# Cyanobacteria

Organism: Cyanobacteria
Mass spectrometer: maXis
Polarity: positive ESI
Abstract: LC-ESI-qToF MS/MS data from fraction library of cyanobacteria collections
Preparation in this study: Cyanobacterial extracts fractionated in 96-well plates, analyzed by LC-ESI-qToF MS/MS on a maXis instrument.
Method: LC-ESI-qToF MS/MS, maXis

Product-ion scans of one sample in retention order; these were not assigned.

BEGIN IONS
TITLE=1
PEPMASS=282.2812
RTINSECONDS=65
97.1081 33
121.0978 31
123.1124 32
135.1135 41
138.0629 33
142.9415 54
146.0036 37
156.1298 38
184.1681 37
185.0984 36
193.9230 36
198.1852 35
203.1046 56
205.0512 43
205.1994 35
207.1742 33
211.9222 42
263.9027 42
265.2802 37
279.1931 33
280.1891 100
END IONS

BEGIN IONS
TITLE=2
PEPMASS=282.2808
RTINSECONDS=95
99.0774 3
107.0924 4
119.0892 5
123.1147 3
137.9999 4
146.0110 4
153.0441 4
153.1599 3
156.1377 4
160.9540 4
177.1664 5
184.1685 5
198.1842 3
206.1216 3
210.2482 5
220.2192 4
245.0857 4
260.9158 3
263.0097 4
263.1227 3
266.9234 4
282.2794 100
END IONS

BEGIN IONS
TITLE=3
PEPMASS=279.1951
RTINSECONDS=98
95.0830 65
101.9528 65
135.1159 47
146.0062 68
151.1467 47
153.0220 50
173.1348 53
177.1688 74
185.9742 66
190.9277 50
195.9142 100
200.9960 50
201.0412 58
201.1767 66
215.0574 59
215.9193 49
221.1120 47
221.9029 50
229.1358 57
237.1034 51
277.0823 55
277.1717 49
END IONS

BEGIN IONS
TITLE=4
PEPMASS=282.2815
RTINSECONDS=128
97.9968 5
111.1172 4
135.1184 4
142.1245 7
145.1227 4
156.1501 4
157.1390 4
162.9755 7
167.0354 3
170.1528 6
177.1620 4
191.0380 4
197.9744 4
203.1061 4
205.1001 3
214.0577 3
239.1247 4
246.1591 4
262.9294 4
267.1677 4
280.2002 7
282.2776 100
END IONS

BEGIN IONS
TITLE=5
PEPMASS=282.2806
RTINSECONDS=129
48.0424 6
111.1234 5
113.1298 4
117.0929 5
123.1148 4
125.1353 7
132.9914 4
145.0219 5
151.0246 5
162.9729 4
169.9261 6
170.1519 4
184.1711 4
193.9816 4
221.1921 4
229.8989 4
263.1310 4
263.9113 5
265.2646 4
279.1970 5
280.2030 5
282.2782 100
END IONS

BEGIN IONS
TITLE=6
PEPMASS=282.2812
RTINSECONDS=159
121.1025 5
146.0087 5
156.1326 8
162.9704 4
167.1357 4
168.0349 4
170.1529 9
171.9350 5
177.0141 4
181.0593 5
195.1779 4
198.1889 5
202.0728 5
203.1039 4
204.0610 5
228.2348 4
245.8967 4
247.2426 6
260.8261 5
266.2769 5
280.1942 5
282.2783 100
END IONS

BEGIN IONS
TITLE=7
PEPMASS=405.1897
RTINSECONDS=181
122.0636 9
138.0701 11
149.0594 7
162.9702 7
164.0213 7
179.0694 10
193.0899 8
195.1113 7
209.1134 100
210.0693 7
210.1177 11
211.1236 7
225.0419 9
225.0794 8
225.1673 7
237.1494 8
299.1628 8
324.9643 8
355.2084 7
362.2349 8
403.1714 14
405.1855 18
END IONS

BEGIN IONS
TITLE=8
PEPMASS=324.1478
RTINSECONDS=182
105.0405 5
106.0629 7
109.0983 7
134.0928 5
137.0639 5
146.1000 7
150.0671 5
171.0330 6
173.1584 6
181.0859 5
191.1010 5
200.1350 5
215.9602 6
216.1754 29
220.1434 5
240.1318 5
242.1880 16
251.1678 5
260.1994 100
261.2055 12
281.0622 5
324.1483 22
END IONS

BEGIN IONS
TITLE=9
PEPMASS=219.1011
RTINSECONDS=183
101.0344 2
107.0202 1
129.0696 1
130.0377 1
134.9531 1
135.0753 1
137.0965 2
141.0443 1
143.0820 2
152.9480 1
154.0453 1
161.0726 1
163.1107 2
175.1123 1
178.9442 2
188.0563 1
192.0458 1
195.0807 1
198.0749 1
217.1030 2
217.1706 2
219.0984 100
END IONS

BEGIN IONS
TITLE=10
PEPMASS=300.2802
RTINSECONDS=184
103.0024 5
140.1426 10
158.0982 5
163.1074 7
176.0961 5
195.1001 5
209.1564 5
219.0979 17
220.0990 10
221.1073 5
223.0962 6
239.2300 5
242.1251 5
253.1556 5
257.2521 7
259.0063 5
263.7268 5
264.2311 6
275.2003 5
285.1577 5
298.2717 6
300.2761 100
END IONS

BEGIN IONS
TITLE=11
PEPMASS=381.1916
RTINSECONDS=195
123.0397 14
165.0957 12
192.0653 13
195.1004 15
207.0972 14
228.1518 13
237.1066 13
249.1015 14
277.1412 14
304.2571 26
305.1365 23
307.1628 13
319.1537 14
323.6633 12
329.1725 12
335.1464 18
337.1537 19
363.1791 16
365.1980 12
378.1995 13
379.1692 62
381.1874 100
END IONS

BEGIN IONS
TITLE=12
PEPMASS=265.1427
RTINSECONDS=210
97.1023 4
111.0445 3
111.0792 3
137.0942 4
145.0976 4
146.1048 5
149.0949 4
152.0804 3
168.0605 3
179.9387 3
189.0868 3
191.1040 3
195.0418 3
203.1070 3
219.0889 3
219.1158 3
245.1488 3
247.1674 4
249.1143 3
263.1241 20
263.1565 12
265.1400 100
END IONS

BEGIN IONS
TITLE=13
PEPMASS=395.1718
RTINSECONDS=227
123.0817 36
135.0767 52
171.1217 38
191.0627 33
195.0893 37
203.0217 33
221.1448 38
225.1466 35
268.1737 40
281.0992 36
288.0998 37
304.9848 38
306.1016 35
318.2049 48
330.2457 78
332.2380 39
350.2610 35
354.6649 35
362.1405 63
392.1862 73
393.2236 100
393.2677 33
END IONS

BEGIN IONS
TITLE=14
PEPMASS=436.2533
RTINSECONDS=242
170.0246 16
185.0500 18
198.0534 13
212.0724 13
217.0384 16
246.1432 12
254.1199 23
286.1846 12
299.2007 11
309.1723 87
310.1451 35
310.1738 24
311.1538 11
341.1642 13
350.1772 41
354.2395 14
356.2573 14
372.2457 40
390.2065 100
391.2086 44
418.2367 23
436.2471 65
END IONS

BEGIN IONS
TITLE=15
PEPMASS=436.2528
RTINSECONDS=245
170.0270 19
185.0460 32
198.0541 11
199.0607 9
246.1465 17
269.1388 11
286.1753 25
287.1782 10
298.1467 20
301.1298 18
309.1718 22
310.1417 90
311.1508 14
350.1759 100
351.1766 17
352.1688 13
372.2493 66
373.2550 9
389.2022 9
390.2056 9
391.2134 9
419.2390 13
END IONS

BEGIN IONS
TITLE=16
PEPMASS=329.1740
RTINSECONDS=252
122.1056 5
132.0590 6
133.1011 7
135.1185 5
137.0911 6
140.1431 5
142.1127 5
147.1167 6
148.0820 5
151.1144 6
157.0983 8
159.1163 5
161.0970 5
165.0939 5
176.9851 5
195.1061 5
225.1259 5
244.0963 5
249.1677 6
285.1811 9
291.1926 6
329.1710 100
END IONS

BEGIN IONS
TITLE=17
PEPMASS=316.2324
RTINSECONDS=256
97.8964 5
101.9931 4
105.0361 9
106.0426 4
111.0845 5
112.0742 6
121.0970 4
122.0645 9
140.1101 5
171.1151 6
181.1237 5
199.0934 4
218.1804 4
224.1984 7
252.2320 100
253.2351 16
254.2355 5
267.0441 4
298.2187 4
300.2364 4
314.1803 5
316.2303 68
END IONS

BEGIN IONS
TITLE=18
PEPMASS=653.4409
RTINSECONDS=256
123.0653 1
148.0743 2
274.2131 11
275.2141 2
323.1822 1
338.2116 100
339.2143 23
340.2088 7
341.2096 2
END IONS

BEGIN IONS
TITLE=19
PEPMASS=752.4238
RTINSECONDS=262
148.0698 5
151.1493 5
260.2831 5
263.1262 5
274.2114 13
275.2098 8
324.2044 6
338.2117 100
338.2692 5
339.2108 24
340.2091 11
365.0970 5
372.1523 5
381.1826 5
390.0422 5
431.1953 5
435.2841 5
437.1927 97
438.1968 27
439.1954 17
610.7384 5
683.2775 7
END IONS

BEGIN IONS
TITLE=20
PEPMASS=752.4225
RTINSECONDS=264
143.0847 4
206.0961 5
217.0323 5
238.0057 5
268.1315 5
286.0395 4
332.1475 5
336.1167 4
338.0680 5
338.2121 100
339.2138 31
340.2146 6
351.1855 4
367.1995 4
396.2104 6
436.2480 4
436.2604 4
437.1921 88
438.1970 33
438.2543 7
439.1967 5
439.2406 5
END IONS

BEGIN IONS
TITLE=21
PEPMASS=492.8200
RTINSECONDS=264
260.0329 10
271.2039 24
280.2149 16
280.7190 10
289.7170 9
296.2004 11
303.2038 40
303.7083 25
304.2033 9
312.2083 17
328.2018 12
335.2023 100
335.7081 25
336.1972 30
337.1976 16
337.6985 11
338.2116 12
344.2181 9
358.1859 9
393.1302 10
417.1699 12
492.8136 55
END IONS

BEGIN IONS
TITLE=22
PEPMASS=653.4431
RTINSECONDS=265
274.2141 11
275.2165 2
323.1870 1
338.2135 100
339.2157 25
340.2108 5
341.2115 1
END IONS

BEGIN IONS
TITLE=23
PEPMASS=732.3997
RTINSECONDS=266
93.1157 10
105.0355 8
207.1031 9
237.8951 8
252.2335 56
253.2331 31
254.2373 12
274.2166 9
316.2305 100
317.2349 18
318.2240 10
338.2091 15
353.1796 11
370.1469 16
372.1897 11
388.1529 14
400.6997 9
417.1719 30
418.1801 13
477.2209 8
669.4043 12
732.3941 29
END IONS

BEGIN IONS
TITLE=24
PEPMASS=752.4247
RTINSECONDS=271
274.2148 11
275.2193 2
338.2119 100
339.2146 16
340.2099 5
341.2127 1
437.1942 98
438.1963 26
439.1972 5
440.2044 1
END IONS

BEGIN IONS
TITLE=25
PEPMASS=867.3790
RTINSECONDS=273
161.0982 5
241.1573 3
277.0331 5
281.0960 3
291.1111 4
389.1193 3
405.4510 4
437.1941 6
445.1436 5
449.3654 5
451.2533 4
451.7904 3
453.1670 100
454.1725 18
455.1681 14
456.1620 4
476.7646 4
488.1308 4
511.1066 3
737.9748 4
848.4080 4
854.3256 3
END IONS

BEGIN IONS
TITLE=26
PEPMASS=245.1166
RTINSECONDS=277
105.0675 65
113.0641 46
115.0580 49
132.0359 48
133.0975 74
135.0546 64
140.0369 47
140.1406 63
145.0974 74
147.0760 67
147.1161 64
160.0439 52
161.0965 79
162.9703 52
169.0477 55
173.1363 87
185.1301 100
191.1809 53
205.1028 65
217.1026 46
229.1579 82
245.1131 97
END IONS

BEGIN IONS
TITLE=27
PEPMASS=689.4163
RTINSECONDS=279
128.9665 7
149.0960 8
158.1209 10
177.1385 10
206.9884 8
248.0392 7
261.1186 8
274.2092 17
310.1752 8
338.2115 100
339.2151 22
340.2099 19
354.1830 10
372.1653 8
374.1868 48
374.2323 9
375.2598 7
376.1792 34
410.2498 8
544.5281 9
595.3135 8
661.2684 8
END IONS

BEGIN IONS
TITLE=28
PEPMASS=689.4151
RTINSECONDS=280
175.9484 5
198.0527 4
209.7753 6
215.0604 4
240.7430 5
261.1250 6
271.1412 5
274.2087 12
312.1813 8
338.2117 100
339.2152 15
340.2050 7
354.1777 5
357.2010 4
374.1873 50
375.1854 20
376.1823 33
376.2223 15
377.1841 6
377.2402 6
378.1777 6
458.1877 5
END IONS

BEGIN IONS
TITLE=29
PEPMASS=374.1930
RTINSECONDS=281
105.0685 6
121.0587 6
131.0545 6
153.0444 6
187.0482 7
201.1036 6
216.1507 9
217.0969 7
221.0828 6
261.1421 6
266.0562 6
274.2013 6
287.1328 8
312.2309 6
313.1930 7
325.2354 6
337.2305 7
338.2151 21
339.2174 11
356.2111 6
372.2036 9
374.1886 100
END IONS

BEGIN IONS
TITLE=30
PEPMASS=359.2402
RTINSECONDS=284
141.0636 8
149.0986 8
157.1017 8
161.0604 9
176.1441 9
189.1279 9
199.1216 9
208.1254 8
236.1610 8
269.1528 8
273.1446 8
276.1015 8
276.2255 9
279.0947 8
279.1857 10
303.1215 8
307.1964 8
331.0025 8
332.3328 11
344.2220 9
357.2019 50
359.2413 100
END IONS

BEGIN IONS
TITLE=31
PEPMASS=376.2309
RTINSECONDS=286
113.0579 8
131.0887 10
151.0394 8
175.1470 9
221.1628 8
229.0791 8
233.9943 8
234.2014 9
238.1594 9
267.1808 9
282.1917 9
282.2352 8
287.1544 9
288.8506 8
305.1938 8
312.2329 15
329.1498 8
338.2265 8
360.3063 10
374.1829 8
374.2164 15
376.2277 100
END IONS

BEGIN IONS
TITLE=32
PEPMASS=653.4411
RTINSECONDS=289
107.0863 2
136.0732 2
163.1100 4
177.1068 2
192.1289 2
193.1399 2
195.0004 2
204.1321 2
274.2141 8
275.2157 2
323.1817 2
338.2117 100
339.2147 15
340.2184 10
341.2243 5
343.2254 2
375.2177 2
376.2143 2
440.0100 2
452.2430 2
456.9874 2
651.3730 2
END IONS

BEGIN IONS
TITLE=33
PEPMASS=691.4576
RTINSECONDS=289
162.0164 6
181.1182 5
258.1906 6
274.2106 14
283.0948 6
287.1311 7
300.1312 5
304.1270 5
312.2282 13
313.2281 5
329.1688 5
335.1794 5
338.2097 55
339.2210 11
340.2150 11
341.2200 8
376.1396 7
376.2269 100
377.2259 23
378.2263 11
407.1718 6
500.0710 6
END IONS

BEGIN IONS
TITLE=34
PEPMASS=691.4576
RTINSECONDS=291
206.1506 7
215.1509 6
274.2123 16
291.1244 7
302.0167 8
309.1245 6
312.2272 33
321.1261 8
331.8390 7
338.2121 53
339.2125 14
340.2258 10
360.1750 8
374.1926 8
376.2252 100
377.2271 30
424.0421 8
424.9073 8
437.1897 14
478.6696 7
480.2472 7
674.1050 7
END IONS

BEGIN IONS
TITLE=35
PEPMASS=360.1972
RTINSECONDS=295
137.1011 3
149.0919 2
173.1435 2
211.1205 3
215.1039 5
231.1345 3
250.9311 3
259.1665 2
263.1290 2
277.1086 2
282.2771 5
285.1778 2
287.0969 3
288.9310 2
296.1717 2
312.0530 2
339.6904 2
342.2741 2
344.2728 3
345.1005 3
358.2042 4
360.1920 100
END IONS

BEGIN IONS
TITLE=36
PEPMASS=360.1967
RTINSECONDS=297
123.1192 2
135.0835 3
167.1484 2
173.0929 2
187.1078 2
196.1134 3
212.9843 2
238.2449 2
239.1828 2
251.1646 2
300.1275 3
303.2318 3
305.2384 2
317.0020 2
326.1278 3
332.3305 3
340.0907 2
340.1347 2
340.1641 2
341.0236 2
358.2135 8
360.1933 100
END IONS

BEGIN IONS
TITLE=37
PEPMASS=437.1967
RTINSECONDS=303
81.9073 9
126.9598 9
135.1184 10
160.0288 10
165.0989 10
194.1203 11
224.1741 9
276.1891 27
277.1910 12
304.1478 9
315.1411 10
330.2358 13
338.1714 22
338.1978 10
359.2112 16
371.1536 10
400.2894 11
409.8953 10
421.2966 9
434.2997 13
435.1804 15
437.1915 100
END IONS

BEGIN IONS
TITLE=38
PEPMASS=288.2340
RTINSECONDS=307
117.0683 29
133.1040 30
146.1075 36
156.0258 28
163.0671 25
173.1327 68
174.1423 29
180.9845 23
195.2174 31
198.0222 30
208.1759 29
221.1569 36
229.0671 27
231.1019 26
237.1653 27
241.1481 23
253.0929 25
270.1626 24
271.1613 45
273.1853 31
286.2442 27
286.3088 100
END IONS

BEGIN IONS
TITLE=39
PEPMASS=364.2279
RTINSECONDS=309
109.0644 60
119.0850 60
135.0976 61
137.0967 67
176.1440 70
177.0909 66
180.0698 74
181.0165 63
181.1129 89
185.1164 63
223.1799 70
226.9516 61
294.2128 63
301.1424 76
306.1783 61
308.1351 73
308.2679 66
322.2079 66
343.1185 79
345.2033 63
348.2898 70
362.2371 100
END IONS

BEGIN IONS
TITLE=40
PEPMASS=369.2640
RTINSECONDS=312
98.0337 10
138.0896 8
169.0841 7
225.1474 8
229.0700 5
229.1212 5
239.1093 6
248.1606 5
251.1650 6
253.1809 14
285.1448 5
295.1422 6
295.1836 31
296.1867 11
297.1935 5
303.2288 9
328.2234 8
331.1870 5
333.2025 40
341.1689 7
351.2502 12
369.2597 100
END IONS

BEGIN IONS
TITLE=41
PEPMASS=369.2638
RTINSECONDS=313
92.0586 5
98.0323 5
105.0692 7
121.0658 9
138.0916 19
199.9733 4
225.1443 6
226.1183 6
239.1677 7
241.0737 5
254.1804 6
269.1653 6
283.1880 12
293.2178 7
295.1855 33
296.1895 9
333.2036 13
335.2213 7
351.2526 8
352.2476 4
367.1958 5
369.2594 100
END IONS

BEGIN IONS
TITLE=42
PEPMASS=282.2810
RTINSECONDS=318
113.0981 4
122.0308 4
133.0657 6
152.9878 4
162.9730 4
177.1639 7
184.1661 4
205.1931 5
212.2011 4
214.1422 4
219.1762 4
220.1767 4
226.2179 4
231.1774 4
235.1038 4
238.0518 5
243.9750 4
249.1838 4
266.1277 4
266.2089 4
280.2258 4
282.2779 100
END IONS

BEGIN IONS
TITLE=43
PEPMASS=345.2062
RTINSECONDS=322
120.0797 47
122.0924 48
126.0965 67
136.0733 88
143.0824 48
149.1317 60
154.0856 100
161.0882 56
201.1294 51
207.1175 48
237.0579 50
237.1223 49
246.0499 62
270.3295 49
278.1573 49
283.0985 50
291.2640 55
299.0084 51
319.1216 67
330.2452 60
343.1325 59
345.2051 62
END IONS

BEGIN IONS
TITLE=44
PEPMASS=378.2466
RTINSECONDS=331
124.0751 7
139.1081 8
141.0751 7
152.1136 8
162.0543 8
165.1269 7
175.1461 19
176.0144 10
218.0566 9
249.1248 9
257.1884 9
257.9793 7
288.2347 10
299.1835 7
314.2424 8
315.1372 8
357.1476 8
360.2197 8
361.1599 8
376.2355 21
376.2779 20
378.2434 100
END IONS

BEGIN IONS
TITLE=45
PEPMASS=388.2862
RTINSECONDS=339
105.0705 7
121.0628 25
122.0666 10
130.0595 6
136.0763 7
138.0916 22
146.0587 8
158.0596 26
175.0840 28
224.2024 11
225.2084 6
274.1812 9
290.1716 13
302.2075 20
309.2016 23
310.2051 7
318.2060 8
369.2520 37
370.2569 14
386.1944 6
386.2328 8
388.2833 100
END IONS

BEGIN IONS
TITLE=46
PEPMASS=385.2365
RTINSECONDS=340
105.0773 14
121.0640 100
138.0921 42
146.0580 28
154.0801 14
158.0587 53
161.0981 14
164.0673 13
175.0907 13
176.0735 12
195.1747 29
223.2096 14
249.1752 12
254.2109 23
288.1538 14
300.1656 14
302.2070 24
309.2036 49
336.0581 15
347.2173 20
369.2561 39
371.1649 15
END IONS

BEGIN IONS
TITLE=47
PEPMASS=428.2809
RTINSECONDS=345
121.0621 16
201.0725 21
214.0839 9
215.0940 8
221.0900 7
233.0647 11
255.0599 8
284.1664 11
285.1648 14
291.7466 7
300.1508 14
302.1724 7
314.1695 23
317.1558 14
325.1659 11
326.1731 14
327.1794 10
396.2740 9
396.3018 9
410.2697 14
426.2693 7
428.2772 100
END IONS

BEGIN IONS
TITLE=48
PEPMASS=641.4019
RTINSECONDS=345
103.9807 5
207.0965 11
217.0818 5
229.0809 6
246.1590 10
247.1612 6
257.1063 6
287.1594 10
297.1460 6
313.1786 7
315.1943 9
316.1951 5
331.1843 14
332.1899 7
333.2020 100
334.2061 31
335.2271 5
355.1839 24
356.1866 11
357.1461 7
357.2008 6
358.1560 5
END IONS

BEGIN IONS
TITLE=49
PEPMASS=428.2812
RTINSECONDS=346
138.0856 9
201.0754 33
202.0781 12
214.0815 11
228.0986 7
233.0632 12
256.1262 7
284.1631 12
285.1668 12
300.1581 13
302.1754 9
310.2494 7
314.1751 20
315.1796 6
317.1548 7
326.1735 30
327.1715 8
354.1983 7
396.2782 7
410.2672 15
426.2548 8
428.2762 100
END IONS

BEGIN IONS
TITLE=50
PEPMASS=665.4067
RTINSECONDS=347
97.1065 7
173.0555 10
227.1013 9
229.0800 18
255.0663 7
267.1334 7
268.1390 20
269.1431 7
285.1398 6
285.1686 6
290.1477 6
333.2044 13
337.1791 18
338.1776 13
354.2056 7
355.1844 100
356.1875 21
357.1429 14
357.1906 16
358.2090 6
368.6888 6
377.2282 9
END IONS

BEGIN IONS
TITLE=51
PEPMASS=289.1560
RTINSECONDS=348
95.0986 7
100.0825 5
110.0999 5
135.0074 5
138.0914 5
147.1172 5
155.1062 24
160.1321 5
161.1436 5
168.1098 5
173.1206 5
175.1706 5
176.1546 7
183.1127 5
195.1783 6
234.0977 5
247.2000 5
251.0987 5
251.1991 12
275.1918 6
287.1627 11
289.1520 100
END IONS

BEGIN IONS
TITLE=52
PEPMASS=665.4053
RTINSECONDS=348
131.0089 9
158.0660 11
159.0409 12
193.0846 9
227.1005 11
229.0799 20
292.1340 9
297.1407 31
309.1452 14
334.2037 9
335.2259 12
337.1726 63
354.2330 16
355.1847 100
356.1849 26
357.1500 18
357.2014 19
377.1710 9
379.1833 16
395.2977 11
402.2949 32
528.3395 9
END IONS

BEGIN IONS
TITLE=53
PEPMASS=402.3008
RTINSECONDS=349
119.0870 6
121.0661 5
155.1045 6
162.9702 6
163.0617 5
170.0635 5
174.0576 5
176.0671 6
189.0649 5
192.0845 6
289.1549 5
290.2064 5
292.1676 5
301.0384 5
304.2446 5
325.1544 5
340.2154 6
355.1520 5
369.2154 5
372.2659 5
400.3924 6
402.2960 100
END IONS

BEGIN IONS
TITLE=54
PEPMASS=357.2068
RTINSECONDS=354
149.0575 7
150.0589 4
159.0771 4
164.0770 4
190.0984 7
229.0812 5
229.1202 34
230.1230 5
233.1127 6
257.1087 4
269.1490 8
270.1584 100
271.1613 13
283.1669 6
311.1608 28
312.1622 6
337.1723 5
339.1931 9
354.2461 19
355.1827 13
355.2453 19
357.2023 59
END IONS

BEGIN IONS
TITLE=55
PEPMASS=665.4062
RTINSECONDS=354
247.1244 8
257.1125 8
269.1109 10
270.0481 8
270.1609 7
270.2345 6
290.2412 11
311.1629 8
332.1706 7
333.2057 21
337.1738 32
338.1704 12
339.1891 7
354.2430 51
355.1852 46
355.2450 21
356.1829 13
356.2411 6
357.1417 18
357.2037 100
358.2061 30
358.2681 8
END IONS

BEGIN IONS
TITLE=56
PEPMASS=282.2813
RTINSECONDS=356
104.9978 7
113.0092 7
135.0560 8
151.1176 9
156.1500 7
158.1060 10
159.1262 10
161.1310 10
169.1255 7
170.1672 11
177.1598 8
179.1096 11
198.1845 7
205.1571 7
219.1722 8
223.1027 8
247.0967 10
263.1715 7
264.2251 7
279.2303 8
280.2657 7
282.2777 100
END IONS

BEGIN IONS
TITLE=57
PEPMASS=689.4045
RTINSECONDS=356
251.0947 9
269.1101 6
290.2503 8
291.2423 6
311.1637 6
333.1394 5
341.2078 5
347.1006 4
354.2430 100
355.2452 31
356.1900 6
356.2455 11
357.2014 7
358.2170 6
358.2703 9
360.2682 5
361.1711 9
361.2310 8
366.2483 15
379.1880 14
380.1903 5
687.3760 5
END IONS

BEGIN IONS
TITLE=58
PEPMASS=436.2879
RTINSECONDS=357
93.0677 8
95.0501 8
121.0018 7
121.0981 9
125.0638 11
132.0544 8
138.0877 14
167.0380 9
215.0373 8
227.1671 10
263.1812 8
281.1819 8
303.2253 7
307.1055 7
338.2474 7
379.1295 8
402.2952 7
404.1655 8
413.1821 9
422.2969 8
434.2623 12
436.2827 100
END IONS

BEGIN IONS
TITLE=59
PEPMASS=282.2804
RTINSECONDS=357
97.0475 11
114.0887 10
135.0513 7
141.0209 6
166.0722 7
168.0917 7
170.1520 6
171.1582 7
173.0591 8
177.1678 9
184.1749 9
205.1286 7
207.0917 7
209.1302 7
216.1653 8
224.2398 8
239.0662 7
244.1024 6
247.1687 8
263.1731 6
265.1963 7
282.2779 100
END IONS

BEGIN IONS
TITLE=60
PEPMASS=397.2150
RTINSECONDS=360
95.0540 5
103.0551 4
138.0904 5
139.0965 5
154.1173 5
157.0117 4
199.0119 5
232.0709 4
250.1062 4
253.1560 4
261.2216 4
299.0736 5
307.2255 4
321.1334 4
331.1651 4
331.1941 6
357.2862 4
360.3475 6
361.2333 100
362.2371 27
394.2635 5
397.2106 11
END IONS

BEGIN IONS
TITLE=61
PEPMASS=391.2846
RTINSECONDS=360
111.0794 7
121.0617 10
121.1025 9
129.9721 8
176.0911 7
205.0773 8
247.1499 8
257.1906 7
268.2390 9
275.2002 12
277.0959 7
279.1572 7
285.0406 7
303.2356 8
309.2017 12
310.2069 10
377.1593 7
388.2653 8
388.6835 7
389.3194 8
389.7567 9
391.2816 100
END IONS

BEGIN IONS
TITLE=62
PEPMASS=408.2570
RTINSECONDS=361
120.9930 65
122.0593 55
127.1109 55
143.0609 52
185.0788 55
197.1296 56
201.0415 54
202.7949 66
280.1665 69
307.1797 100
307.2205 55
310.2209 59
321.2141 98
323.1577 59
329.1255 58
338.2076 99
370.2530 60
372.2939 64
377.3101 55
393.3275 54
405.2649 75
406.1845 54
END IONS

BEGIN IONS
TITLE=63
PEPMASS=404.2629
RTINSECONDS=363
133.0511 3
135.0698 3
142.1268 2
146.0609 3
185.0781 3
198.0855 3
202.0898 2
212.2032 2
224.1979 3
238.1929 2
254.2041 6
292.2404 2
309.1992 3
321.2094 6
329.1976 2
333.2967 2
340.2593 3
347.2266 2
398.8094 2
402.1771 3
402.2955 22
404.2586 100
END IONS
